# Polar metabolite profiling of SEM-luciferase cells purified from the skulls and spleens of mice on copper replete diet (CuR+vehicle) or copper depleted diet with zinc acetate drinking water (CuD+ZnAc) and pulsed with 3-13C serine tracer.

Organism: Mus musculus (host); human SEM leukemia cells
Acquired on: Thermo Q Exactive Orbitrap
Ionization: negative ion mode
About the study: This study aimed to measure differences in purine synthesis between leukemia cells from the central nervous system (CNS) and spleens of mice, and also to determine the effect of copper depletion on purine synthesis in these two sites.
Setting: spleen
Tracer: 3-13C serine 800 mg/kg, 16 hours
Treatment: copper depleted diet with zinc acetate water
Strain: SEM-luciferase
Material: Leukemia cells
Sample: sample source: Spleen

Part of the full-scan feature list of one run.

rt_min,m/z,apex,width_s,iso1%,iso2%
8.86,402.050,9.7e5,21,-,-
8.86,244.060,8.0e5,20,-,-
8.86,189.004,7.2e5,18,-,-
8.86,160.062,6.0e5,13,-,-
8.86,339.961,5.7e5,18,-,-
8.86,143.108,4.1e5,6,-,-
8.88,312.173,9.6e5,101,-,-
8.88,174.089,8.2e5,15,-,-
8.88,197.003,7.8e5,39,-,-
8.88,276.988,6.1e5,14,-,-
8.88,100.988,5.7e5,17,-,-
8.88,145.051,5.1e5,48,-,-
8.88,261.074,5.1e5,9,-,-
8.88,96.960,5.0e5,8,-,-
8.88,375.019,4.8e5,9,-,-
8.88,156.996,4.6e5,33,-,-
8.90,175.040,1.8e6,7,-,-
8.90,372.032,6.2e5,15,-,-
8.90,114.020,5.0e5,18,-,-
8.90,340.062,4.8e5,6,-,-
8.92,137.041,3.1e6,14,-,-
8.92,174.961,2.2e6,6,-,-
8.92,326.189,1.2e6,83,-,-
8.92,330.045,1.1e6,8,-,-
8.92,205.160,9.9e5,39,-,-
8.92,307.990,9.6e5,30,-,-
8.92,131.083,9.3e5,15,-,-
8.92,242.177,8.0e5,105,-,-
8.92,394.065,7.4e5,26,-,-
8.92,236.998,6.6e5,25,-,-
8.92,426.940,6.4e5,30,-,-
8.92,321.002,5.9e5,43,-,-
8.92,173.046,5.6e5,20,-,-
8.94,453.090,1.4e6,16,-,-
8.94,197.977,1.3e6,16,-,-
8.94,183.971,1.3e6,23,-,-
8.94,350.976,1.2e6,68,-,-
8.94,278.999,1.2e6,24,-,-
8.94,525.038,9.3e5,14,-,-
8.94,382.966,6.3e5,20,-,-
8.94,166.023,5.9e5,15,-,-
8.94,137.036,4.8e5,13,-,-
8.94,115.040,3.7e5,21,-,-
8.96,305.065,2.0e6,14,-,-
8.96,127.999,1.8e6,48,-,-
8.96,197.981,1.7e6,18,-,-
8.96,205.036,1.2e6,11,-,-
8.96,336.328,1.0e6,166,-,-
8.96,345.045,7.5e5,17,-,-
8.96,229.987,6.5e5,10,-,-
8.96,395.022,4.2e5,13,-,-
8.97,251.024,1.1e6,14,-,-
8.97,377.044,8.3e5,23,-,-
8.97,361.023,7.3e5,25,-,-
8.97,300.050,5.7e5,14,-,-
8.99,227.961,2.1e6,23,-,-
8.99,315.042,1.9e6,13,-,-
8.99,306.057,8.5e5,23,-,-
8.99,407.045,5.8e5,31,-,-
8.99,528.042,5.2e5,15,-,-
8.99,550.118,5.0e5,14,-,-
8.99,284.268,4.0e5,39,-,-
8.99,135.971,2.3e5,13,-,-
9.01,505.050,2.1e6,13,-,-
9.01,327.034,1.3e6,41,-,-
9.01,340.205,7.8e5,58,-,-
9.01,252.526,6.6e5,10,-,-
9.01,228.997,5.9e5,29,-,-
9.01,331.049,5.7e5,28,-,-
9.01,219.035,4.3e5,24,-,-
9.01,156.031,4.1e5,64,-,-
9.01,269.213,3.9e5,24,-,-
9.01,309.061,3.5e5,14,-,-
9.01,505.081,3.2e5,8,-,-
9.01,91.022,2.6e5,14,-,-
9.03,389.035,2.2e6,18,-,-
9.03,495.081,1.0e6,16,-,-
9.03,216.016,5.8e5,10,-,-
9.03,203.020,5.4e5,25,-,-
9.03,144.002,4.2e5,17,-,-
9.03,409.009,4.1e5,29,-,-
9.03,176.497,4.0e5,9,-,-
9.03,198.004,2.5e5,10,-,-
9.03,78.959,2.3e5,10,-,-
9.05,347.039,2.1e6,13,-,-
9.05,295.886,1.3e6,32,-,-
9.05,131.035,1.2e6,29,-,-
9.05,308.069,7.3e5,15,-,-
9.05,189.041,5.3e5,31,-,-
9.05,228.052,5.1e5,6,-,-
9.05,289.021,4.7e5,20,-,-
9.05,83.025,4.6e5,33,-,-
9.05,219.015,3.2e5,17,-,-
9.05,294.180,3.1e5,47,-,-
9.05,125.900,2.6e5,21,-,-
9.05,129.008,2.4e5,9,-,-
9.05,100.004,2.1e5,13,-,-
9.07,178.992,5.9e5,46,-,-
9.07,174.999,4.1e5,13,-,-
9.07,175.054,3.7e5,7,-,-
9.09,154.015,1.0e6,6,-,-
9.09,229.960,8.7e5,46,-,-
9.09,405.069,5.5e5,17,-,-
9.09,175.050,3.5e5,8,-,-
9.11,175.995,2.9e6,13,-,-
9.11,176.993,2.0e6,10,18,-
9.11,229.036,4.6e5,21,-,-
9.11,112.041,2.2e5,14,-,-
9.13,356.994,3.1e6,14,-,-
9.13,213.002,1.6e6,32,-,-
9.13,167.989,3.6e5,54,-,-
9.13,112.004,2.6e5,17,-,-
9.13,374.980,2.5e5,6,-,-
9.13,290.033,2.1e5,6,-,-
9.15,177.993,1.3e6,13,-,-
9.15,147.024,4.6e5,9,-,-
9.15,374.054,4.0e5,16,-,-
9.15,285.026,3.7e5,21,-,-
9.15,362.994,3.6e5,13,-,-
9.15,341.110,2.3e5,9,-,-
9.15,138.002,2.1e5,7,-,-
9.17,249.062,1.4e6,21,-,-
9.17,154.015,1.0e6,6,-,-
9.17,221.082,5.3e5,8,-,-
9.17,396.972,5.1e5,24,-,-
9.17,129.056,2.7e5,7,-,-
9.17,529.086,2.5e5,7,-,-
9.17,303.975,2.4e5,13,-,-
9.19,423.079,5.8e5,17,-,-
9.19,149.046,4.4e5,43,-,-
9.19,487.099,3.9e5,15,-,-
9.19,471.027,3.4e5,18,-,-
9.19,230.959,3.3e5,15,-,-
9.19,299.881,3.2e5,10,-,-
9.19,393.069,2.8e5,21,-,-
9.19,195.030,2.7e5,13,-,-
9.19,187.062,2.1e5,8,-,-
9.20,267.073,1.7e6,20,-,-
9.20,219.051,7.3e5,15,-,-
9.20,319.032,6.1e5,21,-,-
9.20,129.014,5.6e5,23,-,-
9.20,436.055,4.6e5,15,-,-
9.20,167.035,3.0e5,10,-,-
9.22,152.989,2.3e6,90,-,-
9.22,363.037,1.2e6,37,-,-
9.22,84.009,3.1e5,37,-,-
9.22,231.956,3.1e5,16,-,-
9.24,265.057,2.3e6,17,14,-
9.24,154.015,1.2e6,9,-,-
9.24,225.041,5.7e5,38,-,-
9.24,175.089,4.9e5,8,-,-
9.24,311.063,4.6e5,18,-,-
9.24,263.041,4.3e5,7,-,-
9.24,137.036,3.7e5,7,-,-
9.24,124.994,3.3e5,30,-,-
9.26,173.497,1.6e6,9,-,-
9.26,429.060,1.3e6,20,-,-
9.26,174.963,5.9e5,18,-,-
9.26,418.045,5.8e5,20,-,-
9.26,86.025,4.2e5,18,-,-
9.26,130.051,4.2e5,23,-,-
9.26,511.076,4.1e5,20,-,-
9.26,200.021,3.6e5,57,-,-
9.26,235.046,3.2e5,15,-,-
9.26,275.980,2.4e5,12,-,-
9.28,191.011,1.2e6,20,-,-
9.28,381.049,7.7e5,33,-,-
9.28,181.992,4.0e5,20,-,-
9.28,619.041,3.6e5,17,-,-
9.28,177.005,2.8e5,10,-,-
9.28,241.036,2.6e5,13,-,-
9.28,590.029,2.5e5,8,-,-
9.30,347.004,2.1e6,10,-,-
9.30,323.030,1.7e6,13,-,-
9.30,135.945,1.1e6,162,-,-
9.30,76.970,9.9e5,426,-,-
9.30,186.953,9.0e5,15,-,-
9.30,95.980,7.7e5,91,-,-
9.30,172.998,6.4e5,16,-,-
9.30,298.157,4.0e5,7,-,-
9.30,113.005,2.8e5,8,-,-
9.32,164.057,1.5e6,27,-,-
9.32,487.021,5.3e5,25,-,-
9.32,348.999,4.9e5,13,-,-
9.32,304.990,2.9e5,23,-,-
9.32,131.026,2.9e5,18,-,-
9.32,349.079,2.9e5,16,-,-
9.32,170.995,2.7e5,6,-,-
9.32,359.063,2.4e5,13,-,-
9.34,301.019,5.7e5,21,-,-
9.34,515.056,4.2e5,15,-,-
9.34,265.149,3.9e5,24,-,-
9.34,412.052,3.6e5,20,-,-
9.34,167.045,3.2e5,14,-,-
9.34,159.067,3.0e5,9,-,-
9.34,143.035,3.0e5,10,-,-
9.34,251.041,2.7e5,14,-,-
9.36,275.041,1.1e6,40,-,-
9.36,299.039,9.6e5,21,-,-
9.36,102.028,7.6e5,22,-,-
